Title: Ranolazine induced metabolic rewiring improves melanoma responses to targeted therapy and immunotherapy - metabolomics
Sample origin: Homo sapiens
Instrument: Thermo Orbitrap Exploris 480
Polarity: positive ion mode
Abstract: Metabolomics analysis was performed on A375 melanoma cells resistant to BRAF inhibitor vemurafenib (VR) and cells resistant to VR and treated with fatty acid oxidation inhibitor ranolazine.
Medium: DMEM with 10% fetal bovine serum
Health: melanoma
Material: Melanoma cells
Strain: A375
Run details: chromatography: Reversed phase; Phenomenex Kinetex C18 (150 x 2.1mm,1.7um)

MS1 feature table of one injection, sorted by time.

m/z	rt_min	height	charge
139.050	0.70	4.4e5	-
130.086	0.70	3.1e5	-
173.092	0.70	3.0e5	-
433.993	0.70	2.8e5	-
224.128	0.70	2.5e5	-
187.108	0.70	2.0e5	-
160.133	0.70	9.3e4	-
161.092	0.70	8.6e4	-
472.014	0.70	8.9e5	-
72.081	0.70	6.6e5	-
267.059	0.70	5.5e5	-
215.016	0.70	5.3e5	-
178.993	0.70	4.1e5	-
165.055	0.70	4.0e5	-
489.954	0.70	3.8e5	-
591.973	0.70	2.5e5	-
613.955	0.70	2.5e5	-
226.045	0.70	2.4e5	-
128.071	0.70	8.3e4	-
90.977	0.71	5.2e5	-
218.920	0.71	4.1e5	-
354.097	0.71	1.9e5	-
158.964	0.71	1.8e5	-
231.084	0.71	1.5e5	-
270.891	0.71	1.2e5	-
253.008	0.71	1.0e5	-
181.095	0.71	8.9e4	-
144.952	0.71	8.4e4	-
151.035	0.71	7.5e4	-
296.258	0.71	7.2e4	-
353.266	0.71	6.7e4	-
166.086	0.71	6.9e5	-
324.808	0.71	4.4e5	-
180.099	0.71	4.2e5	-
438.780	0.71	3.9e5	-
322.811	0.71	3.5e5	-
382.767	0.71	3.3e5	-
264.852	0.71	2.7e5	-
422.788	0.71	2.6e5	-
148.935	0.71	2.5e5	-
266.850	0.71	2.4e5	-
440.725	0.71	2.2e5	-
384.764	0.71	2.1e5	-
380.769	0.71	2.1e5	-
416.780	0.71	1.7e5	-
462.759	0.71	1.7e5	-
442.722	0.71	1.6e5	-
232.917	0.71	1.5e5	-
360.819	0.71	1.3e5	-
82.537	0.71	1.2e5	-
427.221	0.71	1.0e5	-
208.131	0.71	9.1e4	-
290.876	0.71	8.4e4	-
319.949	0.71	7.9e4	-
104.071	0.71	7.3e4	-
544.744	0.71	6.9e4	-
157.084	0.71	6.7e4	-
400.806	0.71	7.9e5	-
516.676	0.71	7.3e5	-
344.845	0.71	6.4e5	-
488.656	0.71	6.1e5	-
458.765	0.71	5.9e5	-
434.691	0.71	5.8e5	-
572.638	0.71	5.7e5	-
402.803	0.71	5.6e5	-
376.780	0.71	5.5e5	-
322.863	0.71	5.2e5	-
460.762	0.71	5.0e5	-
518.720	0.71	4.7e5	-
548.611	0.71	4.5e5	-
512.682	0.71	4.4e5	-
576.679	0.71	4.1e5	-
632.593	0.71	4.0e5	-
482.744	0.71	3.9e5	-
516.723	0.71	3.8e5	-
606.570	0.71	3.7e5	-
460.714	0.71	3.5e5	-
630.596	0.71	3.4e5	-
480.747	0.71	3.3e5	-
432.741	0.71	3.3e5	-
550.608	0.71	3.2e5	-
546.614	0.71	2.9e5	-
578.676	0.71	2.6e5	-
364.829	0.71	2.5e5	-
608.567	0.71	2.4e5	-
574.682	0.71	2.4e5	-
326.805	0.71	2.3e5	-
578.724	0.71	2.2e5	-
520.717	0.71	2.2e5	-
494.647	0.71	2.1e5	-
604.573	0.71	2.1e5	-
494.742	0.71	2.0e5	-
664.528	0.71	1.9e5	-
666.525	0.71	1.7e5	-
610.564	0.71	1.7e5	-
522.762	0.71	1.6e5	-
418.777	0.71	1.5e5	-
534.694	0.71	1.4e5	-
498.736	0.71	1.3e5	-
556.742	0.71	1.3e5	-
